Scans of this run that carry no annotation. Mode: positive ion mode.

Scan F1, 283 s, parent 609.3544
trace [0-10%]: 591.506,578.439,567.983,561.373,475.292,384.877,377.003,369.244,353.030,348.184,324.840,224.176,167.006,103.073,103.059,89.062 | minor [10-30%]: 607.384,606.894,606.850,573.824,548.758,489.334,394.452,375.820,287.098,195.114,188.971,180.113,177.126,161.120,148.107,133.082,117.091,101.060,87.042 | dominant [70-100%]: 609.358

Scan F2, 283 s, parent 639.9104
minor [10-30%]: 586.724,544.776,479.393,443.327,249.157,201.038,195.113 | major [30-70%]: 619.059,595.360,562.787,546.995,527.779,514.284,511.735,502.313,491.300,477.249,429.267,419.855,411.843,388.305,297.204,264.842,205.145,191.142,177.108,161.115,148.105,117.091,101.060,89.061,87.083 | dominant [70-100%]: 638.383,147.103,133.087,103.074

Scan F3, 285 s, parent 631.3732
minor [10-30%]: 629.350,615.346,610.824,602.259,587.800,575.766,523.835,449.260,411.829,410.811,405.329,397.129,361.367,313.049,266.167,264.019,202.060,177.110,170.111,147.106,133.091 | major [30-70%]: 628.375,580.900,464.480,451.342,448.497,441.839,438.216,396.238,390.352,321.317,175.098,161.173,149.115,143.105 | dominant [70-100%]: 631.378

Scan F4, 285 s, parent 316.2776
trace [0-10%]: 307.377,299.280,287.138,280.909,262.251,260.231,256.261,180.179,124.072,82.059 | minor [10-30%]: 250.252 | major [30-70%]: 316.280,298.272,281.267 | dominant [70-100%]: 280.265

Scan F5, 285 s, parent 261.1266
minor [10-30%]: 259.111 | major [30-70%]: 243.087,191.056,149.144 | dominant [70-100%]: 230.931,221.148,211.953

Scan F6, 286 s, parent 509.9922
minor [10-30%]: 508.272,507.946,500.277,497.786,492.824,484.278,480.984,466.831,465.147,437.061,418.822,395.986,392.280,376.822,310.230,236.960,228.144,219.024,209.139,205.003,177.110,159.145,117.087 | major [30-70%]: 507.999,507.507,498.996,448.861,401.993,343.383,321.933,251.977,247.083,195.102 | dominant [70-100%]: 498.491,147.102,103.074

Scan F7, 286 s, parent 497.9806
minor [10-30%]: 495.349,493.281,478.423,453.941,436.823,429.387,423.819,408.854,403.224,400.350,397.823,389.219,370.866,345.317,343.202,283.169,261.139,257.134,253.163,253.006,232.053,219.155,153.021,144.117,90.981,89.059 | major [30-70%]: 460.875,458.325,444.767,397.225,390.851,357.863,334.363,147.098,133.088 | dominant [70-100%]: 117.089

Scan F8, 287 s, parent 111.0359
trace [0-10%]: 105.249,88.021 | minor [10-30%]: 100.531,92.940,90.613,90.007,89.505,81.521,79.518 | major [30-70%]: 108.536 | dominant [70-100%]: 99.531,98.510,90.524

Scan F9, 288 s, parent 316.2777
trace [0-10%]: 299.277,278.245,262.251,197.188 | minor [10-30%]: 298.273,281.263,250.253 | dominant [70-100%]: 280.263

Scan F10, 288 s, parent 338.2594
minor [10-30%]: 299.198,294.069,272.886 | major [30-70%]: 334.159,333.184,326.923,321.108,267.104,185.032,109.061 | dominant [70-100%]: 322.892,311.878,263.895,189.989,189.041,99.043

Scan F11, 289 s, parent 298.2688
minor [10-30%]: 294.898,283.170,281.257,268.252,263.234,262.261,248.982,216.905,179.149,157.081,93.074 | major [30-70%]: 298.268,250.253 | dominant [70-100%]: 280.262

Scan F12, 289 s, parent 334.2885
trace [0-10%]: 145.098 | major [30-70%]: 332.294,323.978,317.283,310.111,309.095,298.281,239.236,181.124,170.860 | dominant [70-100%]: 316.288,314.224,185.125

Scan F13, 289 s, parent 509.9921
trace [0-10%]: 508.010,507.315,506.411,499.867,499.121,491.008,465.867,446.852,412.916,369.929,335.946,325.191,285.113,268.171,229.007 | minor [10-30%]: 502.163,499.006,490.845,461.857,451.483,407.825,368.958,357.343,321.930,285.178,281.243,272.903,262.100,232.067,211.166,126.126,110.095,101.059 | major [30-70%]: 498.497,480.475 | dominant [70-100%]: 507.495

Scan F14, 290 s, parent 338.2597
trace [0-10%]: 327.877,308.710,303.374,292.902,265.966,261.927,239.011,232.951,225.078,216.094,212.055,202.102,178.124 | minor [10-30%]: 329.889 | dominant [70-100%]: 338.264

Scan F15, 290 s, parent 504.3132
major [30-70%]: 502.340,498.996,491.802,488.821,488.098,475.275,457.504,443.263,441.946,429.209,418.863,413.804,396.888,390.839,370.976,357.202,329.880,315.842,311.210,306.054,302.871,293.200,263.161,251.176,239.120,224.125,194.911,147.099,145.119,103.113,89.062 | dominant [70-100%]: 498.498,231.929,117.090,103.078,75.044

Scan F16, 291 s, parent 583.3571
minor [10-30%]: 581.812,581.316,580.821,549.384,549.316,538.782,533.284,519.570,504.814,460.810,432.747,428.838,425.259,391.224,384.806,375.194,361.381,342.373,340.897,329.188,323.824,311.800,265.068,231.141,227.024,222.133,165.112,161.120,133.085,131.115,119.091,87.043 | major [30-70%]: 177.114,147.100 | dominant [70-100%]: 117.092,103.075

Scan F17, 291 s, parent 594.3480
trace [0-10%]: 592.365,591.356,550.332,529.031,523.305,499.351,477.941,468.281,451.250,433.268,413.324,399.842,386.851,360.216,343.229,333.223,328.190,279.180,254.162,240.148,221.138,218.080,201.125,195.119,192.129,177.112,174.121,161.119,147.099,133.084,117.091,89.057 | minor [10-30%]: 591.864,103.076 | dominant [70-100%]: 594.357

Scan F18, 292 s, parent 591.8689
minor [10-30%]: 585.789,556.901,533.617,509.746,466.830,429.271,428.768,427.227,413.280,302.009,283.171,253.165,229.152,219.167,191.123,190.112,189.152,184.115,177.107,175.128,162.124,161.093,133.083,131.108,131.074 | major [30-70%]: 161.114,147.102,117.091 | dominant [70-100%]: 103.074

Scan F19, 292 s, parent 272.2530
trace [0-10%]: 257.240,256.260,252.965,247.969,241.103,239.932,236.235,212.919,211.982,207.906,204.940,204.917,198.913,75.000 | minor [10-30%]: 255.253,254.249 | dominant [70-100%]: 272.257

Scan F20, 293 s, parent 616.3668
trace [0-10%]: 614.460,614.386,613.367,567.327,540.199,501.802,497.486,467.776,449.843,422.862,418.790,381.812,363.198,330.789,299.364,271.149,263.889,258.143,251.180,237.149,191.123,177.110,172.107,161.116,134.083,133.084,129.089,117.087,89.059 | minor [10-30%]: 613.885,147.102,103.075 | dominant [70-100%]: 616.372

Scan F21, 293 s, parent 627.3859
minor [10-30%]: 627.385,625.386,594.867,587.517,565.320,537.786,493.444,455.768,428.246,417.169,414.345,410.329,392.242,377.204,355.232,315.179,311.243,253.156,238.144,235.216,223.068,192.131,177.114,146.089,140.094,133.083,131.114,119.068,117.086,105.084,101.062 | major [30-70%]: 235.159,191.125,161.117,147.099 | dominant [70-100%]: 103.075

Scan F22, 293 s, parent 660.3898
trace [0-10%]: 657.418,657.380,640.742,609.692,554.740,544.749,527.787,502.319,469.228,449.817,442.776,428.844,399.343,381.240,344.825,323.212,322.262,247.179,239.133,199.095,191.057,177.106,176.095,165.108,163.110,158.091,147.108,133.086,131.104,100.948,89.059 | minor [10-30%]: 658.426,657.918,117.089,103.076 | dominant [70-100%]: 660.399

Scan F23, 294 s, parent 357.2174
trace [0-10%]: 349.835,341.254,336.894,329.185,327.184,319.197,301.890,298.088,277.101,270.907,254.242,252.182,247.246,243.905,235.186,188.968,157.078,123.122 | minor [10-30%]: 339.385,272.880 | dominant [70-100%]: 357.223

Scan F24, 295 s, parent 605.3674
minor [10-30%]: 605.371,578.773,575.776,571.691,564.764,548.014,535.287,522.729,513.814,508.267,506.734,502.824,469.803,415.276,398.165,389.051,298.192,279.176,277.113,245.064,237.169,222.994,185.076,136.923,131.105,127.075,87.079 | major [30-70%]: 538.458,321.220,221.127,181.105,177.112,147.098,103.075,90.070 | dominant [70-100%]: 117.089

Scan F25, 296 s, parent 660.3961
minor [10-30%]: 658.419,657.922,657.730,657.271,613.406,546.314,538.061,529.438,477.832,472.731,463.268,430.337,412.298,405.855,388.884,331.853,321.313,298.107,291.120,276.155,263.188,262.986,256.154,235.154,233.173,212.237,211.986,207.167,203.181,183.159,177.112,103.068,102.064,89.059 | major [30-70%]: 117.089 | dominant [70-100%]: 660.388

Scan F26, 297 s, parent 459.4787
minor [10-30%]: 231.250 | dominant [70-100%]: 230.247

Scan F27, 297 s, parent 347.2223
trace [0-10%]: 336.878,329.209,319.009,290.133,222.882 | minor [10-30%]: 345.213,345.180,331.227,327.892,308.909,287.196,280.890,256.838,243.908,231.045,213.158,93.070 | dominant [70-100%]: 347.227

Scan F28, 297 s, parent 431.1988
minor [10-30%]: 429.277,412.180,380.109,373.230,370.455,368.875,360.210,318.162,310.830,309.185,292.896,265.095,147.070,133.062 | major [30-70%]: 412.876,411.439,410.945,407.867,398.134,396.931,396.845,393.885,386.907,369.205,361.111,356.811,329.138,327.150,279.857,275.864,252.117,221.918,182.100,177.111 | dominant [70-100%]: 429.221,297.129

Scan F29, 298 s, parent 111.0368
trace [0-10%]: 108.903 | minor [10-30%]: 100.952,99.138 | major [30-70%]: 109.022,92.959,92.946 | dominant [70-100%]: 88.022

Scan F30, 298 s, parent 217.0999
trace [0-10%]: 214.998,176.094,174.957,124.040 | minor [10-30%]: 214.088,198.125,157.084 | dominant [70-100%]: 217.103

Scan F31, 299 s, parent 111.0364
trace [0-10%]: 83.074 | minor [10-30%]: 109.033 | major [30-70%]: 88.025 | dominant [70-100%]: 99.952,97.027,79.016

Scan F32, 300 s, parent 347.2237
trace [0-10%]: 345.206,338.891,330.302,329.207,327.215,321.872,320.894,318.695,305.285,294.367,287.264,264.855,255.061,215.122,175.091 | minor [10-30%]: 288.205 | dominant [70-100%]: 287.199

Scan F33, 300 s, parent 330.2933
trace [0-10%]: 302.918,295.924,294.889,293.868,275.197 | minor [10-30%]: 330.297,322.387,314.173,313.298,312.911,312.290,298.876,295.281,295.213,294.913,292.293,276.262,274.254,269.926,264.280,261.217,247.094,228.225,225.916,203.178,191.891,169.080,123.116,111.114,81.070 | dominant [70-100%]: 294.277

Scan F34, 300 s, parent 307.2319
trace [0-10%]: 179.205 | minor [10-30%]: 305.284,297.896,265.234,258.171,230.250,211.060,202.105,186.143,175.148,149.128,95.084 | major [30-70%]: 297.926,290.207,289.228,266.247,247.208,246.219,245.061,230.195,228.111,212.921,178.993,173.135,147.114,119.079,109.099,91.057,81.076 | dominant [70-100%]: 305.156,264.235,229.193

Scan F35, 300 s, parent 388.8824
minor [10-30%]: 372.911,370.878,370.159,368.887,354.854,352.869,352.271,335.872,334.868,332.869,332.331,320.877,319.367,316.846,311.906,310.925,298.840,292.904,275.201,274.884,256.879,238.868,203.105,191.173,118.000 | major [30-70%]: 387.247,379.413,377.877,350.874,330.195,329.897,329.187,271.115,269.948,266.864 | dominant [70-100%]: 388.882

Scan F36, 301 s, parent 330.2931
trace [0-10%]: 326.783,314.169,313.296,313.234,312.924,308.904,296.282,293.284,292.260,281.156,276.900,276.264,263.302,256.876 | minor [10-30%]: 328.186,313.206,312.290,295.284,294.918,291.979,290.942,280.004,264.268,189.167,151.082,96.090 | dominant [70-100%]: 294.277

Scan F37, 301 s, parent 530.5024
minor [10-30%]: 513.783,510.839,498.501,491.349,478.324,475.311,419.156,414.851,380.853,369.244,368.370,350.840,321.329,318.040,289.171,265.178,261.131,239.147,223.087,209.102,194.021,191.127,161.115,147.117,147.100,107.071,99.049 | major [30-70%]: 510.002,428.838,420.296,363.892,235.903,195.097,117.090,89.060 | dominant [70-100%]: 103.074

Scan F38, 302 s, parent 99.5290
major [30-70%]: 97.008,88.021 | dominant [70-100%]: 97.029

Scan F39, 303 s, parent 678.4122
minor [10-30%]: 676.390,675.896,650.373,645.418,611.373,521.307,505.850,475.295,458.281,414.831,399.273,355.238,330.734,326.207,321.777,297.179,296.206,275.167,268.142,251.172,249.015,238.151,205.146,203.109,191.128,185.111,177.109,118.088,107.071,104.080,90.065 | major [30-70%]: 319.200,117.094,89.059 | dominant [70-100%]: 147.100,103.075

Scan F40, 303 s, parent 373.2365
trace [0-10%]: 330.808,321.247,293.137 | minor [10-30%]: 354.899,336.959,335.212,330.238,290.907,246.862,233.070,215.119,201.059,115.026 | major [30-70%]: 314.214 | dominant [70-100%]: 313.207

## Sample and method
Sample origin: Homo sapiens
Acquired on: maXis
Preparation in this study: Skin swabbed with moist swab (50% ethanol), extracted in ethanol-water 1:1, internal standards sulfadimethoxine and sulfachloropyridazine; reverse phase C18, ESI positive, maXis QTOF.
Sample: material: facial skin swab; clinical group: healthy; extract: ethanol-water 1:1; method: C18 reverse phase, ESI positive, maXis
Dataset: Shiseido skin samples
